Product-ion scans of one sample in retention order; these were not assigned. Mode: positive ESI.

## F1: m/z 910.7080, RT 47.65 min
133.0859,60
184.0732,80
203.0528,31
227.1996,60
255.2316,248
265.0080,35
283.0183,999
283.2629,366
284.0214,146
311.2938,217
341.3053,77
342.3062,37
628.5371,107
650.5184,146

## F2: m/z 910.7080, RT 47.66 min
255.2914,136
283.1220,519
284.1166,61
311.3846,180
627.6844,41
628.5917,84
629.7264,72
649.6992,180
650.6085,999
651.6785,594
880.6447,166
892.8958,64
893.6769,137
902.6603,41

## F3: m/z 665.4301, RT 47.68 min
591.4124,101
609.4298,373
647.4932,999

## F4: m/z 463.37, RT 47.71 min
85.0909,207
99.1190,242
141.1380,326
142.1388,250
155.0631,240
156.1443,243
290.1624,349
291.1499,334
304.1884,222
305.2332,330
309.1912,161
323.2708,169
351.1685,494
445.4373,999

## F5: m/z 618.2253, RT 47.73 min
279.3260,74
547.4962,64
557.5706,74
559.5801,111
560.4987,90
561.5055,70
562.5294,143
572.7739,71
573.7750,86
581.7037,90
582.6797,75
599.6720,622
600.6378,999
601.5264,243

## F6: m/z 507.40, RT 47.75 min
447.5256,32
449.4099,38
451.2557,142
460.7889,34
462.3775,592
471.4214,115
488.8640,90
489.4792,999
490.3080,75

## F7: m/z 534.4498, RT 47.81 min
207.1417,55
309.3713,62
408.3331,34
423.2415,103
447.4211,35
474.5237,45
476.5560,65
479.1664,297
498.5790,84
499.4313,50
506.4667,57
516.4938,999
517.3948,496
525.9673,57

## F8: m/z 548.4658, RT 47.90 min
205.2388,66
210.2267,242
225.2738,80
227.2207,129
300.3498,124
377.1878,95
415.4036,71
437.3834,57
457.4836,244
473.4000,67
493.2218,469
495.4543,81
530.5753,999
531.5200,641

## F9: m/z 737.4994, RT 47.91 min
155.0098,35
184.0729,275
185.0763,34
199.1691,72
227.2001,999
228.2034,540
255.2314,919
256.2346,605
283.2622,74
284.2662,37
309.2777,53

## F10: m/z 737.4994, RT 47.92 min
184.0466,55
199.2461,46
227.1573,855
228.1562,141
255.2030,999
256.1957,282
283.1953,59
475.2343,49
552.5872,91
596.6030,43
719.6252,82
720.7127,41

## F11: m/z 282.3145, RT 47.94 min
181.1924,33
207.1396,53
208.2027,30
212.1548,53
246.2847,34
247.2202,473
264.1562,176
265.2300,999
266.1616,31

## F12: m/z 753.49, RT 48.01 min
184.0831,77
361.4393,41
379.3536,45
390.4763,48
569.4185,58
570.5342,187
612.6584,65
647.4950,60
693.5590,538
694.5504,999
695.6705,112
706.4843,64
735.7914,121
736.5842,127

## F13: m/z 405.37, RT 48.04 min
293.2519,999
294.2365,72
387.4237,187

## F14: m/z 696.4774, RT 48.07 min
640.4518,155
648.5276,329
679.4802,999

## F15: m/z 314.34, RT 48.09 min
296.3662,999
297.2587,125

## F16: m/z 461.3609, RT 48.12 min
85.1057,383
99.1156,445
141.1369,844
149.0909,65
155.1697,543
288.2641,83
289.1642,999
303.2234,685
307.1702,304
321.2194,286
443.5038,32

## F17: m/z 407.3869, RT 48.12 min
95.0851,580
97.1008,231
109.1009,931
113.0594,999
123.0802,318
123.1166,803
127.0751,254
137.0958,345
137.1323,625
151.1114,242
151.1479,478
155.1064,232
165.1636,234
294.2476,380

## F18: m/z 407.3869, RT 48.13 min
197.1568,135
211.1527,149
225.1944,219
239.1957,216
253.2008,218
267.2488,306
281.2623,271
295.2643,229
309.2863,195
323.3033,332
337.3213,172
351.3490,186
361.4158,202
389.3685,999

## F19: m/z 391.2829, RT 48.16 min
113.1107,287
149.0363,999
167.0562,201
261.0892,139
279.1527,835
335.1914,51
373.3857,136

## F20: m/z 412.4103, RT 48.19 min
90.0543,69
97.1006,40
109.1005,42
189.0152,43
301.1402,221
310.3085,75
326.3420,39
338.3772,170
352.3893,56
356.3886,39
382.4039,49
393.4274,82
394.4033,999
412.4163,343

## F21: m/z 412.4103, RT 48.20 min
123.0994,58
167.1884,78
301.2685,56
338.3996,147
377.4380,496
393.4602,46
394.4493,999
395.3856,399

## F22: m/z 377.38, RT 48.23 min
85.1222,58
109.1050,149
123.1152,157
137.1284,92
149.1252,113
151.1349,61
163.2140,66
167.1406,410
177.2201,102
205.1723,93
233.2484,91
319.3117,97
333.3615,54
359.3905,999

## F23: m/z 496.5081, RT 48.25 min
440.2201,140
478.5003,264
479.4615,999

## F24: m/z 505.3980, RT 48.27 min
123.0099,33
323.3027,38
428.3054,36
445.4915,48
447.4464,69
448.3182,76
449.3692,310
463.7524,37
469.5434,86
477.3674,42
485.5281,36
487.5116,999
488.5027,151
497.1503,44

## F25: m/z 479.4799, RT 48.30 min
109.0734,484
111.1222,367
123.0880,446
125.0900,443
137.1118,350
139.1297,225
151.1342,579
165.1610,333
179.1900,285
191.2039,207
193.2239,557
435.5191,162
443.4765,495
461.4822,999

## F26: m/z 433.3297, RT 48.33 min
85.0764,482
99.1312,215
127.0721,796
141.1163,829
148.9880,380
275.0995,999
289.0816,980
293.1472,330
307.1728,272
321.2265,56
375.3668,62
377.3832,67
415.3374,542
416.3433,59

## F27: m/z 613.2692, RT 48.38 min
239.2508,328
340.0729,190
594.3633,32
596.1655,999

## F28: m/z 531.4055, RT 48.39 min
111.1451,81
167.1871,43
185.2057,39
273.2083,421
291.1904,304
345.2196,999
475.3472,46
512.6672,46
513.4756,543

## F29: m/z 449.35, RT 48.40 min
99.1175,334
123.1648,95
141.1263,875
142.1552,793
143.1670,140
149.1125,142
151.1539,103
289.1384,421
290.2175,974
291.1799,999
308.2234,246
309.2154,332
391.4322,223
431.4622,890

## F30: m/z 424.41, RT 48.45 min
298.3080,30
364.4462,41
365.3971,229
366.4470,140
369.2723,132
388.4500,57
406.4486,999
407.4242,681

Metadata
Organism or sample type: Homo sapiens
Mass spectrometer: LTQ Orbitrap Velos
Study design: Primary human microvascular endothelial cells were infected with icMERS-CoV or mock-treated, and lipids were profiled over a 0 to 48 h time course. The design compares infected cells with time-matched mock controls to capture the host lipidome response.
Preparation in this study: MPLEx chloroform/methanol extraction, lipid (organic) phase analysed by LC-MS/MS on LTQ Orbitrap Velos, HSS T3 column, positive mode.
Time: 36 h
Method: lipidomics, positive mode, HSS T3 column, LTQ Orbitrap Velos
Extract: MPLEx chloroform phase (lipids)
Treatment: icMERS-CoV infection
Material: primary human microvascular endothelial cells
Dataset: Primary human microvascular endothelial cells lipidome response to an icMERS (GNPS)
